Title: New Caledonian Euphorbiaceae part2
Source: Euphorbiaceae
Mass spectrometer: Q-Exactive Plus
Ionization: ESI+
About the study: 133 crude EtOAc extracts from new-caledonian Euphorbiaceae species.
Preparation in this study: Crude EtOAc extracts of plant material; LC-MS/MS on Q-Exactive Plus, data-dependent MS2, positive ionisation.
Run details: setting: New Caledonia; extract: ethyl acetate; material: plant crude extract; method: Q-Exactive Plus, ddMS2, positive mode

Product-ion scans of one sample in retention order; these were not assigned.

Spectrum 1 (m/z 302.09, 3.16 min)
| mz | relative abundance |
| --- | --- |
| 62.0190 | 9 |
| 93.0700 | 1 |
| 114.0915 | 1 |
| 244.0604 | 3 |
| 270.0392 | 13 |
| 271.0427 | 100 |
| 272.0443 | 24 |
| 285.0625 | 3 |
| 286.0661 | 66 |
| 287.0683 | 18 |
| 287.1165 | 1 |
| 302.0919 | 14 |

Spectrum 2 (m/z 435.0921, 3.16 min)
| mz | relative abundance |
| --- | --- |
| 73.0293 | 4 |
| 74.9985 | 3 |
| 89.0600 | 7 |
| 121.0286 | 100 |
| 153.0183 | 60 |
| 266.0423 | 53 |
| 267.0448 | 6 |
| 281.0666 | 4 |

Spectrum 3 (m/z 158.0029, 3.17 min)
| mz | relative abundance |
| --- | --- |
| 55.9351 | 25 |
| 72.9377 | 4 |
| 78.9975 | 19 |
| 90.9481 | 5 |
| 97.0079 | 31 |
| 106.9922 | 95 |
| 107.9506 | 5 |
| 115.9643 | 10 |
| 117.9597 | 6 |
| 125.0026 | 100 |
| 128.9508 | 32 |
| 135.9453 | 15 |
| 146.9612 | 9 |
| 153.9558 | 5 |

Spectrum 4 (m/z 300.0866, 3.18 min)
| mz | relative abundance |
| --- | --- |
| 270.0392 | 100 |
| 271.0421 | 7 |
| 285.0627 | 78 |
| 286.0656 | 6 |
| 300.0861 | 54 |

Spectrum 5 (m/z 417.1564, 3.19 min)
| mz | relative abundance |
| --- | --- |
| 60.9455 | 1 |
| 66.0815 | 1 |
| 98.0967 | 21 |
| 167.0700 | 12 |
| 173.0596 | 2 |
| 181.0492 | 6 |
| 182.1536 | 9 |
| 236.0098 | 4 |
| 266.8230 | 1 |
| 315.0078 | 1 |
| 355.9026 | 1 |
| 417.1559 | 100 |

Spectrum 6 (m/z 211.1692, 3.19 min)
| mz | relative abundance |
| --- | --- |
| 81.0703 | 29 |
| 95.0859 | 47 |
| 107.0857 | 30 |
| 109.1013 | 88 |
| 111.0805 | 30 |
| 119.0856 | 43 |
| 121.1013 | 40 |
| 123.0804 | 49 |
| 123.1166 | 25 |
| 133.1010 | 38 |
| 135.1168 | 62 |
| 137.0959 | 100 |
| 147.1164 | 21 |
| 175.1478 | 44 |

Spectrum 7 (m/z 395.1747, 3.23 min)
| mz | relative abundance |
| --- | --- |
| 57.0705 | 2 |
| 85.0652 | 1 |
| 96.0811 | 3 |
| 98.0967 | 100 |
| 99.1000 | 3 |
| 182.1537 | 17 |
| 183.1573 | 1 |
| 293.1061 | 1 |
| 294.0890 | 2 |
| 311.1167 | 53 |
| 312.1194 | 4 |
| 329.1970 | 1 |
| 395.1730 | 3 |

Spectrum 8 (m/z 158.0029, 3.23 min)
| mz | relative abundance |
| --- | --- |
| 55.9350 | 24 |
| 72.9376 | 4 |
| 78.9975 | 20 |
| 90.9480 | 5 |
| 97.0078 | 29 |
| 106.9921 | 100 |
| 107.9506 | 5 |
| 115.9641 | 9 |
| 117.9595 | 6 |
| 125.0025 | 95 |
| 128.9507 | 29 |
| 135.9451 | 13 |
| 146.9611 | 8 |
| 153.9557 | 4 |

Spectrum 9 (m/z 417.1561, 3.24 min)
| mz | relative abundance |
| --- | --- |
| 98.0967 | 26 |
| 163.0757 | 4 |
| 167.0698 | 46 |
| 173.0590 | 4 |
| 181.0494 | 30 |
| 182.1536 | 7 |
| 191.0703 | 8 |
| 216.0503 | 3 |
| 417.1554 | 100 |

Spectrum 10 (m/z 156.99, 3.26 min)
| mz | relative abundance |
| --- | --- |
| 53.9397 | 4 |
| 61.0112 | 4 |
| 74.9380 | 17 |
| 78.9975 | 17 |
| 92.9484 | 6 |
| 97.0079 | 30 |
| 106.9921 | 89 |
| 113.9638 | 3 |
| 115.9641 | 59 |
| 116.0053 | 4 |
| 125.0025 | 100 |
| 126.9555 | 7 |
| 133.9502 | 3 |
| 133.9744 | 9 |

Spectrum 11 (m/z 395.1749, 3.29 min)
| mz | relative abundance |
| --- | --- |
| 57.0705 | 1 |
| 85.0652 | 1 |
| 93.0701 | 3 |
| 96.0811 | 2 |
| 98.0967 | 100 |
| 99.1000 | 2 |
| 135.1171 | 2 |
| 182.1537 | 15 |
| 311.1165 | 45 |
| 312.1183 | 3 |
| 329.1964 | 2 |
| 395.1743 | 2 |

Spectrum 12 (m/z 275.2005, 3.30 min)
| mz | relative abundance |
| --- | --- |
| 55.0548 | 23 |
| 67.0548 | 37 |
| 81.0703 | 42 |
| 91.0547 | 39 |
| 93.0701 | 33 |
| 95.0861 | 28 |
| 105.0701 | 84 |
| 107.0857 | 39 |
| 119.0857 | 75 |
| 133.1011 | 100 |
| 145.1010 | 35 |
| 147.1168 | 67 |
| 159.1168 | 39 |
| 275.2000 | 91 |

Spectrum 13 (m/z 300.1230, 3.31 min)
| mz | relative abundance |
| --- | --- |
| 64.0085 | 6 |
| 238.0857 | 2 |
| 239.0938 | 15 |
| 254.0809 | 4 |
| 256.0964 | 17 |
| 266.0814 | 4 |
| 267.0884 | 13 |
| 268.0956 | 7 |
| 270.0756 | 100 |
| 271.0787 | 8 |
| 284.0914 | 12 |
| 285.0990 | 70 |
| 286.1027 | 7 |
| 300.1226 | 65 |

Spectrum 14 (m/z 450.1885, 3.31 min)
| mz | relative abundance |
| --- | --- |
| 81.0705 | 1 |
| 107.0860 | 1 |
| 264.0628 | 2 |
| 266.0419 | 61 |
| 267.0457 | 6 |
| 281.0652 | 15 |
| 344.1257 | 1 |
| 418.1617 | 100 |
| 419.1652 | 14 |

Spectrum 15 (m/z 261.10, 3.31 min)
| mz | relative abundance |
| --- | --- |
| 199.0628 | 3 |
| 216.0654 | 14 |
| 217.0687 | 4 |
| 227.0576 | 100 |
| 228.0610 | 35 |
| 229.0637 | 3 |
| 230.0445 | 3 |
| 244.0603 | 4 |
| 245.0681 | 66 |
| 246.0714 | 24 |
| 247.0739 | 2 |

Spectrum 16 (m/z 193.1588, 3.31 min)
| mz | relative abundance |
| --- | --- |
| 69.0705 | 7 |
| 85.0653 | 11 |
| 93.0701 | 7 |
| 95.0858 | 9 |
| 99.0808 | 43 |
| 107.0858 | 12 |
| 109.1014 | 20 |
| 121.1013 | 7 |
| 123.0807 | 9 |
| 133.1012 | 10 |
| 135.1167 | 28 |
| 137.0961 | 15 |
| 175.1480 | 9 |
| 193.1587 | 100 |

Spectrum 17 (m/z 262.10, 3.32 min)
| mz | relative abundance |
| --- | --- |
| 200.0664 | 3 |
| 216.0654 | 3 |
| 217.0690 | 13 |
| 218.0712 | 2 |
| 227.0578 | 11 |
| 228.0611 | 100 |
| 229.0636 | 20 |
| 231.0482 | 3 |
| 245.0661 | 8 |
| 246.0716 | 61 |
| 247.0737 | 15 |
| 262.0973 | 32 |

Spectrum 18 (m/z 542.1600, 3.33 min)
| mz | relative abundance |
| --- | --- |
| 228.7498 | 1 |
| 252.0275 | 6 |
| 267.0501 | 71 |
| 267.0787 | 3 |
| 268.0532 | 16 |
| 282.0735 | 100 |
| 283.0770 | 29 |
| 292.6863 | 1 |
| 293.7030 | 1 |

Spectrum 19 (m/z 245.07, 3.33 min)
| mz | relative abundance |
| --- | --- |
| 184.0393 | 5 |
| 199.0627 | 29 |
| 200.0664 | 2 |
| 201.0426 | 1 |
| 202.0494 | 2 |
| 212.0333 | 2 |
| 214.0497 | 2 |
| 216.0654 | 20 |
| 217.0686 | 2 |
| 227.0576 | 100 |
| 228.0611 | 10 |
| 230.0446 | 13 |
| 231.0518 | 4 |
| 245.0670 | 10 |

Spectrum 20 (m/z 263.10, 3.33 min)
| mz | relative abundance |
| --- | --- |
| 201.0684 | 2 |
| 216.0661 | 2 |
| 217.0686 | 3 |
| 218.0705 | 12 |
| 227.0572 | 14 |
| 228.0606 | 14 |
| 229.0628 | 100 |
| 230.0657 | 13 |
| 232.0493 | 3 |
| 246.0686 | 9 |
| 247.0731 | 68 |
| 248.0759 | 10 |
| 249.0614 | 2 |
| 263.0991 | 23 |

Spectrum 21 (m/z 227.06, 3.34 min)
| mz | relative abundance |
| --- | --- |
| 156.0441 | 6 |
| 160.0388 | 1 |
| 169.0523 | 3 |
| 170.0595 | 5 |
| 184.0389 | 47 |
| 185.0422 | 4 |
| 198.0547 | 6 |
| 199.0623 | 100 |
| 200.0659 | 9 |
| 212.0337 | 5 |
| 214.0491 | 6 |
| 227.0571 | 47 |

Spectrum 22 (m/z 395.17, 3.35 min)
| mz | relative abundance |
| --- | --- |
| 57.0706 | 2 |
| 96.0811 | 3 |
| 98.0968 | 100 |
| 99.1000 | 3 |
| 182.1539 | 17 |
| 294.0916 | 1 |
| 311.1168 | 54 |
| 312.1199 | 5 |
| 329.1909 | 1 |
| 395.1736 | 1 |

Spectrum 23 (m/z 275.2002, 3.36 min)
| mz | relative abundance |
| --- | --- |
| 67.0550 | 31 |
| 69.0706 | 24 |
| 81.0704 | 45 |
| 91.0546 | 45 |
| 93.0704 | 38 |
| 95.0859 | 34 |
| 105.0702 | 70 |
| 107.0859 | 32 |
| 119.0857 | 74 |
| 121.1011 | 26 |
| 133.1013 | 100 |
| 145.1014 | 24 |
| 147.1169 | 67 |
| 275.2003 | 83 |

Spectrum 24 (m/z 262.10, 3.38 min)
| mz | relative abundance |
| --- | --- |
| 200.0655 | 2 |
| 216.0646 | 2 |
| 217.0686 | 12 |
| 218.0707 | 3 |
| 227.0573 | 11 |
| 228.0607 | 100 |
| 229.0631 | 18 |
| 231.0481 | 3 |
| 245.0660 | 8 |
| 246.0713 | 60 |
| 247.0730 | 14 |
| 262.0969 | 31 |

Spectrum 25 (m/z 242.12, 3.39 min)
| mz | relative abundance |
| --- | --- |
| 84.9602 | 8 |
| 180.9841 | 1 |
| 181.9974 | 5 |
| 188.0705 | 4 |
| 190.8728 | 1 |
| 208.8831 | 7 |
| 210.0913 | 24 |
| 211.0951 | 3 |
| 212.0706 | 3 |
| 224.1072 | 2 |
| 227.0947 | 1 |
| 231.8994 | 1 |
| 236.8780 | 3 |
| 242.1172 | 100 |

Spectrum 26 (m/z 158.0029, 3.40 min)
| mz | relative abundance |
| --- | --- |
| 55.9351 | 24 |
| 74.9381 | 4 |
| 78.9975 | 20 |
| 88.9688 | 4 |
| 90.9481 | 6 |
| 97.0079 | 30 |
| 106.9922 | 100 |
| 115.9643 | 11 |
| 117.9596 | 6 |
| 125.0026 | 96 |
| 128.9508 | 27 |
| 135.9453 | 14 |
| 146.9612 | 7 |
| 153.9557 | 4 |

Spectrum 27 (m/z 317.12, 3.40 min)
| mz | relative abundance |
| --- | --- |
| 268.0601 | 2 |
| 286.0707 | 100 |
| 287.0739 | 34 |
| 288.0761 | 2 |
| 301.0941 | 17 |
| 302.0974 | 7 |
| 317.1209 | 4 |

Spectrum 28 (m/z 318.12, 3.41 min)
| mz | relative abundance |
| --- | --- |
| 269.0638 | 2 |
| 286.0709 | 13 |
| 287.0741 | 100 |
| 288.0763 | 25 |
| 289.0789 | 1 |
| 302.0975 | 17 |
| 303.0999 | 5 |
| 318.1238 | 3 |

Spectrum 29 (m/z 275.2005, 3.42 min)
| mz | relative abundance |
| --- | --- |
| 69.0703 | 28 |
| 81.0702 | 42 |
| 91.0547 | 37 |
| 93.0702 | 16 |
| 95.0859 | 34 |
| 105.0702 | 69 |
| 107.0860 | 26 |
| 119.0857 | 64 |
| 121.1011 | 14 |
| 131.0855 | 16 |
| 133.1010 | 66 |
| 145.1009 | 16 |
| 147.1170 | 59 |
| 275.2007 | 100 |

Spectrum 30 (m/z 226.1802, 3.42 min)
| mz | relative abundance |
| --- | --- |
| 55.0550 | 27 |
| 57.0706 | 22 |
| 67.0549 | 22 |
| 69.0705 | 30 |
| 81.0705 | 62 |
| 83.0861 | 73 |
| 93.0703 | 23 |
| 95.0860 | 60 |
| 97.1016 | 50 |
| 107.0859 | 47 |
| 121.1014 | 36 |
| 163.1481 | 54 |
| 180.1748 | 100 |
| 226.1802 | 33 |

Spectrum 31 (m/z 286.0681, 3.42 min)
| mz | relative abundance |
| --- | --- |
| 214.0501 | 36 |
| 215.0557 | 4 |
| 225.0421 | 9 |
| 226.0497 | 8 |
| 240.0660 | 4 |
| 242.0451 | 13 |
| 243.0528 | 49 |
| 244.0562 | 4 |
| 257.0330 | 5 |
| 258.0763 | 10 |
| 268.0603 | 4 |
| 271.0474 | 28 |
| 272.0514 | 3 |
| 286.0710 | 100 |

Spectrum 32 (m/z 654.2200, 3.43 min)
| mz | relative abundance |
| --- | --- |
| 308.0530 | 100 |
| 309.0563 | 27 |
| 310.0581 | 1 |
| 323.0766 | 29 |
| 324.0801 | 8 |
| 338.1000 | 28 |
| 339.1043 | 9 |

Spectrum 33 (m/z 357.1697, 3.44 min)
| mz | relative abundance |
| --- | --- |
| 91.0547 | 17 |
| 93.0704 | 17 |
| 105.0701 | 20 |
| 107.0859 | 46 |
| 109.0653 | 15 |
| 131.0856 | 20 |
| 135.0804 | 17 |
| 137.0599 | 32 |
| 187.1122 | 35 |
| 233.1323 | 18 |
| 251.1431 | 15 |
| 279.1372 | 28 |
| 297.1484 | 100 |
| 298.1517 | 18 |

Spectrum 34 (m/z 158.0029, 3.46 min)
| mz | relative abundance |
| --- | --- |
| 55.9351 | 21 |
| 72.9376 | 4 |
| 78.9975 | 19 |
| 90.9481 | 5 |
| 97.0079 | 30 |
| 106.9922 | 100 |
| 107.9506 | 4 |
| 115.9642 | 11 |
| 117.9597 | 7 |
| 125.0026 | 96 |
| 128.9508 | 28 |
| 135.9453 | 14 |
| 146.9612 | 7 |
| 153.9556 | 4 |

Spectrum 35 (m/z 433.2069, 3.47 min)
| mz | relative abundance |
| --- | --- |
| 55.0549 | 7 |
| 73.0290 | 2 |
| 83.0496 | 9 |
| 83.0860 | 2 |
| 101.0600 | 3 |
| 111.0442 | 24 |
| 113.0597 | 2 |
| 127.0754 | 6 |
| 129.0544 | 3 |
| 137.0596 | 2 |
| 155.0701 | 100 |
| 156.0734 | 5 |
| 173.0807 | 21 |
| 217.1069 | 9 |

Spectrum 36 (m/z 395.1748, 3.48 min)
| mz | relative abundance |
| --- | --- |
| 64.0071 | 3 |
| 64.0107 | 13 |
| 85.0651 | 1 |
| 96.0810 | 2 |
| 98.0967 | 100 |
| 99.0998 | 4 |
| 182.1537 | 17 |
| 214.0272 | 1 |
| 294.0901 | 4 |
| 311.1167 | 54 |
| 312.1193 | 4 |
| 395.1735 | 2 |

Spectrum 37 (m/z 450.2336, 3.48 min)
| mz | relative abundance |
| --- | --- |
| 55.0548 | 2 |
| 63.9450 | 8 |
| 63.9488 | 5 |
| 83.0496 | 3 |
| 111.0442 | 13 |
| 129.0551 | 2 |
| 155.0701 | 100 |
| 156.0739 | 5 |
| 173.0807 | 24 |
| 217.1070 | 17 |
| 261.1341 | 2 |
| 345.1542 | 2 |
| 389.1793 | 5 |
| 433.2066 | 5 |

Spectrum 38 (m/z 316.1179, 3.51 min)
| mz | relative abundance |
| --- | --- |
| 61.0112 | 1 |
| 153.0178 | 2 |
| 212.2011 | 4 |
| 268.0599 | 3 |
| 286.0705 | 100 |
| 287.0731 | 7 |
| 301.0937 | 19 |
| 302.0993 | 1 |
| 316.1176 | 11 |

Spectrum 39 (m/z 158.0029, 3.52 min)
| mz | relative abundance |
| --- | --- |
| 55.9351 | 22 |
| 74.9380 | 4 |
| 78.9975 | 19 |
| 90.9480 | 6 |
| 97.0079 | 30 |
| 106.9921 | 100 |
| 107.9506 | 4 |
| 115.9642 | 11 |
| 117.9595 | 7 |
| 125.0025 | 95 |
| 128.9507 | 28 |
| 135.9452 | 13 |
| 146.9612 | 7 |
| 153.9555 | 4 |

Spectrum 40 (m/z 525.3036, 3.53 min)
| mz | relative abundance |
| --- | --- |
| 65.9393 | 25 |
| 164.9985 | 7 |
| 203.0528 | 14 |
| 273.1808 | 9 |
| 303.1048 | 67 |
| 345.2386 | 6 |
| 391.9543 | 6 |
| 411.3526 | 5 |
| 431.8786 | 6 |
| 525.3027 | 100 |

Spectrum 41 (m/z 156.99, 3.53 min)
| mz | relative abundance |
| --- | --- |
| 53.9398 | 4 |
| 61.0113 | 3 |
| 72.9376 | 3 |
| 74.9380 | 19 |
| 78.9975 | 19 |
| 92.9484 | 6 |
| 97.0079 | 31 |
| 106.9921 | 93 |
| 113.9638 | 3 |
| 115.9642 | 66 |
| 116.0053 | 4 |
| 125.0025 | 100 |
| 126.9553 | 6 |
| 133.9746 | 11 |

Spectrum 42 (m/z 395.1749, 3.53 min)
| mz | relative abundance |
| --- | --- |
| 57.0703 | 1 |
| 85.0651 | 1 |
| 96.0810 | 4 |
| 98.0966 | 100 |
| 99.0998 | 1 |
| 182.1536 | 14 |
| 214.0276 | 1 |
| 294.0907 | 2 |
| 311.1165 | 53 |
| 312.1196 | 4 |
| 395.1708 | 2 |

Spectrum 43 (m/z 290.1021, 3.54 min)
| mz | relative abundance |
| --- | --- |
| 93.0702 | 2 |
| 107.0858 | 2 |
| 119.0853 | 2 |
| 145.1004 | 1 |
| 227.0577 | 6 |
| 229.0736 | 6 |
| 242.0440 | 3 |
| 244.0593 | 2 |
| 246.0758 | 3 |
| 257.0675 | 100 |
| 258.0720 | 9 |
| 260.0550 | 8 |
| 275.0779 | 12 |
| 290.1017 | 84 |

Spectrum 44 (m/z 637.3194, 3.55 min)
| mz | relative abundance |
| --- | --- |
| 75.0013 | 1 |
| 97.0511 | 1 |
| 317.0838 | 100 |
| 318.0883 | 3 |
| 637.3186 | 82 |

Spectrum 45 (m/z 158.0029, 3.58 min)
| mz | relative abundance |
| --- | --- |
| 55.9351 | 21 |
| 74.9380 | 5 |
| 78.9975 | 20 |
| 90.9480 | 5 |
| 97.0079 | 31 |
| 106.9922 | 100 |
| 107.9506 | 4 |
| 115.9642 | 13 |
| 117.9596 | 7 |
| 125.0026 | 96 |
| 128.9508 | 27 |
| 135.9453 | 12 |
| 146.9612 | 7 |
| 153.9557 | 4 |

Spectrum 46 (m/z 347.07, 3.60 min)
| mz | relative abundance |
| --- | --- |
| 271.0194 | 2 |
| 285.0372 | 2 |
| 286.0426 | 12 |
| 287.0465 | 4 |
| 313.0328 | 11 |
| 314.0372 | 100 |
| 315.0406 | 35 |
| 316.0154 | 14 |
| 316.0460 | 2 |
| 317.0198 | 4 |
| 330.0351 | 10 |
| 331.0400 | 98 |
| 332.0418 | 29 |
| 347.0655 | 23 |

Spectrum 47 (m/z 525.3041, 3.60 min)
| mz | relative abundance |
| --- | --- |
| 203.0527 | 14 |
| 227.0036 | 2 |
| 273.1822 | 13 |
| 303.1049 | 82 |
| 304.1089 | 4 |
| 345.2430 | 8 |
| 363.2514 | 3 |
| 418.4799 | 2 |
| 525.3029 | 100 |

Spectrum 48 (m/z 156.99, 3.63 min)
| mz | relative abundance |
| --- | --- |
| 53.9397 | 4 |
| 61.0113 | 3 |
| 74.9381 | 19 |
| 78.9975 | 16 |
| 92.9485 | 6 |
| 97.0079 | 32 |
| 106.9922 | 90 |
| 113.9639 | 4 |
| 115.9642 | 62 |
| 116.0052 | 3 |
| 125.0026 | 100 |
| 126.9555 | 6 |
| 133.9501 | 3 |
| 133.9746 | 11 |

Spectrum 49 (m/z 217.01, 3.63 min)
| mz | relative abundance |
| --- | --- |
| 61.0113 | 17 |
| 79.0217 | 3 |
| 95.0859 | 2 |
| 105.0703 | 2 |
| 130.0320 | 2 |
| 139.0003 | 7 |
| 155.0700 | 1 |
| 157.0109 | 100 |
| 157.1010 | 1 |
| 159.1166 | 5 |
| 161.0962 | 2 |
| 174.9848 | 5 |
| 196.9337 | 1 |
| 202.0258 | 2 |

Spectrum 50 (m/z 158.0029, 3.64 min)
| mz | relative abundance |
| --- | --- |
| 55.9351 | 19 |
| 74.9380 | 5 |
| 78.9975 | 20 |
| 90.9481 | 5 |
| 97.0079 | 29 |
| 106.9922 | 100 |
| 107.9507 | 4 |
| 115.9642 | 13 |
| 117.9596 | 6 |
| 125.0025 | 93 |
| 128.9507 | 24 |
| 135.9452 | 12 |
| 146.9612 | 6 |
| 153.9557 | 4 |

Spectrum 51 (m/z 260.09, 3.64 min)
| mz | relative abundance |
| --- | --- |
| 55.9566 | 1 |
| 81.0698 | 1 |
| 93.0699 | 1 |
| 150.0090 | 1 |
| 192.9618 | 2 |
| 216.0656 | 9 |
| 227.0573 | 70 |
| 228.0624 | 5 |
| 230.0437 | 1 |
| 244.0603 | 2 |
| 245.0423 | 1 |
| 245.0678 | 47 |
| 246.0711 | 5 |
| 260.0913 | 100 |

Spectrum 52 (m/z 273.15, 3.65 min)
| mz | relative abundance |
| --- | --- |
| 55.9351 | 7 |
| 79.0216 | 46 |
| 105.9171 | 17 |
| 119.0853 | 8 |
| 131.0851 | 7 |
| 133.9481 | 10 |
| 145.1006 | 7 |
| 151.9591 | 21 |
| 186.9355 | 8 |
| 195.9482 | 26 |
| 203.9379 | 7 |
| 256.0963 | 10 |
| 257.0681 | 100 |
| 258.0717 | 65 |

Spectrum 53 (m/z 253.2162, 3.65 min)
| mz | relative abundance |
| --- | --- |
| 55.0549 | 42 |
| 67.0548 | 42 |
| 69.0704 | 100 |
| 81.0703 | 86 |
| 83.0859 | 69 |
| 93.0702 | 32 |
| 95.0858 | 88 |
| 97.1014 | 56 |
| 107.0859 | 28 |
| 109.1013 | 48 |
| 121.1013 | 51 |
| 133.1014 | 26 |
| 135.1167 | 38 |
| 147.1167 | 27 |

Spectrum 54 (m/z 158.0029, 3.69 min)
| mz | relative abundance |
| --- | --- |
| 55.9351 | 19 |
| 74.9382 | 5 |
| 78.9976 | 20 |
| 90.9480 | 4 |
| 97.0080 | 25 |
| 106.9923 | 100 |
| 107.9507 | 4 |
| 115.9643 | 13 |
| 117.9598 | 8 |
| 125.0027 | 82 |
| 128.9509 | 25 |
| 135.9454 | 13 |
| 146.9612 | 4 |
| 153.9559 | 3 |

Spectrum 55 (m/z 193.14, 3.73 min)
| mz | relative abundance |
| --- | --- |
| 72.0449 | 4 |
| 91.0545 | 1 |
| 99.0807 | 3 |
| 100.0760 | 8 |
| 109.0651 | 1 |
| 109.1014 | 2 |
| 119.0492 | 100 |
| 120.0525 | 16 |
| 135.1167 | 1 |
| 193.1419 | 12 |

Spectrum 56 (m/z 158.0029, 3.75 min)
| mz | relative abundance |
| --- | --- |
| 55.9351 | 20 |
| 74.9381 | 5 |
| 78.9975 | 20 |
| 90.9481 | 4 |
| 97.0079 | 31 |
| 106.9922 | 100 |
| 107.9506 | 4 |
| 115.9643 | 12 |
| 117.9596 | 7 |
| 125.0026 | 98 |
| 128.9508 | 25 |
| 135.9453 | 12 |
| 146.9612 | 6 |
| 153.9557 | 4 |

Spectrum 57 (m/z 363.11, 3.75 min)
| mz | relative abundance |
| --- | --- |
| 141.0548 | 6 |
| 143.0338 | 11 |
| 205.0862 | 8 |
| 223.0602 | 24 |
| 247.0948 | 33 |
| 257.0805 | 10 |
| 258.0883 | 9 |
| 275.0908 | 83 |
| 285.0775 | 6 |
| 287.0908 | 21 |
| 293.1003 | 6 |
| 302.0780 | 23 |
| 303.0841 | 5 |
| 317.1020 | 100 |

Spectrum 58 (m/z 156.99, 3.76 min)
| mz | relative abundance |
| --- | --- |
| 53.9397 | 4 |
| 61.0112 | 3 |
| 74.9381 | 22 |
| 78.9975 | 18 |
| 92.9484 | 7 |
| 97.0079 | 32 |
| 106.9922 | 93 |
| 110.0715 | 3 |
| 113.9638 | 3 |
| 115.9642 | 69 |
| 125.0026 | 100 |
| 126.9555 | 7 |
| 133.9500 | 3 |
| 133.9745 | 13 |

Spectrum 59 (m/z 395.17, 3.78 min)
| mz | relative abundance |
| --- | --- |
| 57.0705 | 4 |
| 96.0806 | 2 |
| 98.0967 | 100 |
| 99.0998 | 2 |
| 121.1010 | 1 |
| 182.1540 | 15 |
| 199.0588 | 2 |
| 257.0780 | 1 |
| 274.0824 | 1 |
| 289.1057 | 7 |
| 311.1167 | 53 |
| 312.1195 | 5 |
| 317.1008 | 2 |
| 329.1948 | 1 |

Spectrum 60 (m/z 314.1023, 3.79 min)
| mz | relative abundance |
| --- | --- |
| 55.9349 | 1 |
| 72.9376 | 2 |
| 90.9478 | 2 |
| 146.9735 | 2 |
| 218.8675 | 2 |
| 235.0639 | 2 |
| 284.0548 | 100 |
| 285.0581 | 8 |
| 299.0783 | 47 |
| 300.0814 | 4 |
| 314.1018 | 48 |

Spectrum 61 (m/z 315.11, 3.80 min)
| mz | relative abundance |
| --- | --- |
| 256.0961 | 1 |
| 284.0549 | 100 |
| 285.0582 | 34 |
| 286.0617 | 3 |
| 299.0783 | 43 |
| 300.0817 | 17 |
| 301.0852 | 1 |

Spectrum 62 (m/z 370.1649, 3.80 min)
| mz | relative abundance |
| --- | --- |
| 64.9645 | 5 |
| 64.9683 | 2 |
| 69.0705 | 8 |
| 72.0814 | 2 |
| 147.0807 | 1 |
| 165.0546 | 2 |
| 272.0549 | 52 |
| 273.0597 | 2 |
| 286.0708 | 23 |
| 287.0785 | 100 |
| 288.0819 | 8 |
| 301.0944 | 2 |
| 302.1020 | 85 |
| 303.1046 | 8 |

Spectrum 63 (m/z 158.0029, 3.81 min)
| mz | relative abundance |
| --- | --- |
| 55.9351 | 19 |
| 74.9380 | 5 |
| 78.9975 | 20 |
| 88.9688 | 3 |
| 90.9480 | 4 |
| 97.0079 | 29 |
| 106.9922 | 100 |
| 107.9507 | 4 |
| 115.9643 | 14 |
| 117.9596 | 7 |
| 125.0026 | 97 |
| 128.9508 | 25 |
| 135.9453 | 12 |
| 146.9612 | 6 |

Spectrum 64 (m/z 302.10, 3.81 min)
| mz | relative abundance |
| --- | --- |
| 62.0191 | 3 |
| 219.0900 | 5 |
| 237.1002 | 2 |
| 240.2319 | 2 |
| 269.0673 | 3 |
| 272.0549 | 100 |
| 273.0579 | 8 |
| 287.0784 | 78 |
| 288.0811 | 7 |
| 302.1019 | 27 |

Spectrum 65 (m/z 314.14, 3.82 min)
| mz | relative abundance |
| --- | --- |
| 83.0480 | 13 |
| 83.0535 | 2 |
| 200.0702 | 11 |
| 201.0730 | 1 |
| 222.0900 | 1 |
| 226.0492 | 10 |
| 231.0510 | 1 |
| 244.0602 | 4 |
| 246.0757 | 7 |
| 284.0548 | 100 |
| 285.0583 | 9 |
| 299.0783 | 45 |
| 300.0817 | 5 |
| 314.1378 | 4 |

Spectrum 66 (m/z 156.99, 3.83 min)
| mz | relative abundance |
| --- | --- |
| 53.9398 | 5 |
| 72.9377 | 3 |
| 74.9381 | 23 |
| 78.9975 | 16 |
| 92.9484 | 7 |
| 97.0079 | 32 |
| 106.9922 | 90 |
| 110.0716 | 3 |
| 113.9637 | 3 |
| 115.9642 | 73 |
| 125.0026 | 100 |
| 126.9556 | 5 |
| 133.9502 | 3 |
| 133.9746 | 12 |

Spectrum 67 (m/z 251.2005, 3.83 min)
| mz | relative abundance |
| --- | --- |
| 55.0548 | 19 |
| 67.0548 | 90 |
| 79.0546 | 14 |
| 81.0703 | 100 |
| 93.0702 | 23 |
| 95.0858 | 100 |
| 97.1013 | 17 |
| 107.0857 | 25 |
| 109.1014 | 81 |
| 121.1011 | 18 |
| 123.1171 | 21 |
| 133.1009 | 13 |
| 135.1167 | 18 |
| 159.1168 | 13 |

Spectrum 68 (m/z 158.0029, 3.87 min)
| mz | relative abundance |
| --- | --- |
| 55.9351 | 18 |
| 74.9380 | 5 |
| 78.9975 | 20 |
| 90.9480 | 4 |
| 97.0079 | 27 |
| 102.0916 | 8 |
| 106.9922 | 100 |
| 115.9642 | 12 |
| 117.9596 | 7 |
| 125.0025 | 86 |
| 128.9507 | 24 |
| 135.9452 | 11 |
| 146.9612 | 6 |
| 153.9557 | 4 |

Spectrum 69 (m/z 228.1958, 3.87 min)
| mz | relative abundance |
| --- | --- |
| 55.0549 | 15 |
| 67.0548 | 34 |
| 69.0705 | 24 |
| 81.0704 | 38 |
| 83.0859 | 41 |
| 95.0859 | 100 |
| 97.1017 | 21 |
| 109.1015 | 56 |
| 119.0856 | 14 |
| 174.0546 | 14 |
| 175.1479 | 17 |
| 186.0549 | 33 |
| 210.0917 | 16 |
| 212.0654 | 18 |

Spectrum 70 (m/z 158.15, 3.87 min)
| mz | relative abundance |
| --- | --- |
| 55.9351 | 25 |
| 78.9975 | 20 |
| 90.9481 | 6 |
| 97.0079 | 30 |
| 102.0916 | 16 |
| 106.9922 | 100 |
| 107.9506 | 4 |
| 117.9596 | 10 |
| 125.0026 | 95 |
| 128.9508 | 30 |
| 135.9453 | 15 |
| 146.9613 | 8 |
| 153.9556 | 5 |
| 158.1538 | 39 |

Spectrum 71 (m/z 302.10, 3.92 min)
| mz | relative abundance |
| --- | --- |
| 62.0191 | 4 |
| 240.2311 | 3 |
| 258.0742 | 2 |
| 269.0678 | 4 |
| 272.0551 | 100 |
| 273.0591 | 6 |
| 286.0703 | 9 |
| 287.0785 | 80 |
| 288.0813 | 9 |
| 302.1020 | 32 |

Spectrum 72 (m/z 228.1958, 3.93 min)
| mz | relative abundance |
| --- | --- |
| 55.0550 | 18 |
| 67.0549 | 34 |
| 69.0705 | 17 |
| 81.0704 | 39 |
| 83.0860 | 44 |
| 93.0703 | 10 |
| 95.0860 | 100 |
| 97.1016 | 21 |
| 109.1014 | 60 |
| 119.0862 | 13 |
| 123.1173 | 9 |
| 133.1011 | 11 |
| 142.9505 | 9 |
| 175.1483 | 20 |

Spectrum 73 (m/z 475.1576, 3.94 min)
| mz | relative abundance |
| --- | --- |
| 63.9528 | 19 |
| 65.9734 | 1 |
| 161.0600 | 1 |
| 268.8771 | 1 |
| 475.1569 | 100 |

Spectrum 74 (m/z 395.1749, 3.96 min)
| mz | relative abundance |
| --- | --- |
| 85.0654 | 1 |
| 96.0811 | 2 |
| 98.0967 | 100 |
| 99.1000 | 3 |
| 121.9322 | 1 |
| 182.1537 | 17 |
| 294.0908 | 2 |
| 311.1167 | 48 |
| 312.1184 | 5 |
| 395.1735 | 2 |

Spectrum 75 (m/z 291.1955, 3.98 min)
| mz | relative abundance |
| --- | --- |
| 57.0340 | 24 |
| 81.0702 | 30 |
| 83.0859 | 18 |
| 95.0857 | 21 |
| 107.0491 | 24 |
| 107.0856 | 26 |
| 111.0806 | 37 |
| 119.0856 | 24 |
| 123.0804 | 20 |
| 135.0803 | 24 |
| 151.0753 | 100 |
| 189.1272 | 26 |
| 207.1379 | 59 |
| 233.1536 | 19 |

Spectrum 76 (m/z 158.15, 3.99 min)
| mz | relative abundance |
| --- | --- |
| 55.9351 | 22 |
| 78.9975 | 20 |
| 90.9481 | 5 |
| 97.0079 | 32 |
| 102.0917 | 9 |
| 106.9922 | 100 |
| 107.9506 | 4 |
| 117.9596 | 11 |
| 125.0026 | 98 |
| 128.9508 | 29 |
| 135.9453 | 13 |
| 146.9612 | 8 |
| 153.9557 | 4 |
| 158.1538 | 20 |

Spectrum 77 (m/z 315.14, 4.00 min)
| mz | relative abundance |
| --- | --- |
| 69.0705 | 3 |
| 231.0524 | 67 |
| 232.0556 | 12 |
| 246.0758 | 100 |
| 247.0792 | 25 |
| 248.0818 | 1 |
| 282.1121 | 1 |
| 283.0963 | 1 |
| 284.1038 | 1 |
| 300.0993 | 1 |

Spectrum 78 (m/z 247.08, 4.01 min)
| mz | relative abundance |
| --- | --- |
| 216.0290 | 2 |
| 231.0524 | 100 |
| 232.0557 | 24 |
| 233.0577 | 2 |
| 247.0791 | 15 |

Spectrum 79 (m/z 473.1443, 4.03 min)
| mz | relative abundance |
| --- | --- |
| 149.0232 | 100 |
| 150.0265 | 4 |
| 175.0390 | 17 |
| 193.0494 | 51 |
| 194.0526 | 4 |
| 219.0655 | 5 |
| 341.0653 | 52 |
| 342.0686 | 7 |
| 359.0753 | 29 |
| 385.0913 | 55 |
| 386.0956 | 8 |
| 429.1175 | 24 |
| 430.1230 | 4 |
| 473.1421 | 5 |

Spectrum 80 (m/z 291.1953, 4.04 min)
| mz | relative abundance |
| --- | --- |
| 55.0549 | 26 |
| 57.0342 | 31 |
| 79.0547 | 39 |
| 81.0703 | 55 |
| 93.0703 | 34 |
| 105.0701 | 27 |
| 107.0857 | 34 |
| 109.0649 | 37 |
| 117.0701 | 30 |
| 119.0857 | 57 |
| 131.0854 | 34 |
| 135.0804 | 100 |
| 145.1011 | 44 |
| 147.0802 | 46 |

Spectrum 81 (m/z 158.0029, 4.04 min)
| mz | relative abundance |
| --- | --- |
| 55.9351 | 17 |
| 74.9380 | 5 |
| 78.9975 | 19 |
| 90.9481 | 4 |
| 97.0079 | 29 |
| 102.0916 | 7 |
| 106.9922 | 100 |
| 107.9505 | 4 |
| 115.9642 | 14 |
| 117.9596 | 8 |
| 125.0025 | 95 |
| 128.9507 | 22 |
| 135.9453 | 10 |
| 146.9612 | 5 |

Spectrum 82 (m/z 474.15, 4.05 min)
| mz | relative abundance |
| --- | --- |
| 149.0232 | 100 |
| 150.0264 | 13 |
| 175.0388 | 15 |
| 193.0494 | 47 |
| 194.0529 | 9 |
| 219.0652 | 4 |
| 341.0653 | 44 |
| 342.0683 | 14 |
| 359.0759 | 25 |
| 360.0790 | 8 |
| 385.0912 | 41 |
| 386.0950 | 17 |
| 429.1177 | 16 |
| 430.1214 | 7 |

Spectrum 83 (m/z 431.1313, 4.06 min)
| mz | relative abundance |
| --- | --- |
| 133.1228 | 5 |
| 219.8452 | 5 |
| 306.9500 | 5 |
| 322.3262 | 5 |
| 431.1299 | 100 |

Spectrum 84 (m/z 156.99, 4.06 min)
| mz | relative abundance |
| --- | --- |
| 53.9398 | 3 |
| 74.9380 | 25 |
| 78.9975 | 18 |
| 92.9484 | 8 |
| 97.0079 | 33 |
| 102.0917 | 3 |
| 106.9922 | 93 |
| 110.0716 | 3 |
| 113.9639 | 3 |
| 115.9642 | 79 |
| 125.0025 | 100 |
| 126.9553 | 6 |
| 133.9501 | 3 |
| 133.9746 | 12 |

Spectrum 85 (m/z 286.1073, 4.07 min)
| mz | relative abundance |
| --- | --- |
| 81.0699 | 4 |
| 82.1039 | 4 |
| 93.0705 | 4 |
| 119.0854 | 4 |
| 121.1014 | 4 |
| 131.0862 | 4 |
| 145.1005 | 3 |
| 173.1327 | 4 |
| 235.8944 | 4 |
| 240.8730 | 4 |
| 253.0728 | 34 |
| 271.0832 | 100 |
| 272.0873 | 7 |
| 286.1071 | 82 |

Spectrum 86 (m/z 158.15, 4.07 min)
| mz | relative abundance |
| --- | --- |
| 55.9351 | 21 |
| 78.9975 | 19 |
| 90.9481 | 5 |
| 97.0079 | 32 |
| 102.0916 | 7 |
| 106.9922 | 95 |
| 107.9506 | 4 |
| 117.9596 | 11 |
| 125.0026 | 100 |
| 128.9508 | 26 |
| 135.9453 | 13 |
| 146.9611 | 8 |
| 153.9556 | 4 |
| 158.1538 | 14 |

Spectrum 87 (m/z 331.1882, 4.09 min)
| mz | relative abundance |
| --- | --- |
| 76.9251 | 3 |
| 285.8522 | 18 |
| 300.0860 | 100 |
| 301.0894 | 93 |
| 302.0946 | 6 |
| 313.1734 | 4 |
| 315.1097 | 9 |
| 316.1128 | 6 |
| 331.1862 | 14 |

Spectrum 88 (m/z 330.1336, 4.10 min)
| mz | relative abundance |
| --- | --- |
| 282.0760 | 1 |
| 300.0862 | 100 |
| 301.0896 | 9 |
| 315.1097 | 13 |
| 316.1129 | 1 |
| 330.1331 | 10 |

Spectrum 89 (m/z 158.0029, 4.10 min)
| mz | relative abundance |
| --- | --- |
| 55.9351 | 18 |
| 74.9381 | 7 |
| 78.9975 | 21 |
| 90.9480 | 4 |
| 97.0079 | 29 |
| 102.0917 | 6 |
| 106.9922 | 100 |
| 115.9642 | 16 |
| 117.9596 | 8 |
| 125.0026 | 90 |
| 128.9508 | 22 |
| 135.9453 | 12 |
| 146.9611 | 5 |
| 153.9557 | 3 |

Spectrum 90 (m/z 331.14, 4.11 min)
| mz | relative abundance |
| --- | --- |
| 282.0763 | 1 |
| 300.0863 | 100 |
| 301.0895 | 36 |
| 302.0920 | 2 |
| 315.1096 | 10 |
| 316.1129 | 5 |
| 331.1364 | 4 |

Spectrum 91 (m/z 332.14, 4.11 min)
| mz | relative abundance |
| --- | --- |
| 283.0789 | 1 |
| 300.0865 | 12 |
| 301.0897 | 100 |
| 302.0920 | 23 |
| 303.0954 | 1 |
| 316.1131 | 12 |
| 317.1154 | 3 |
| 332.1391 | 3 |
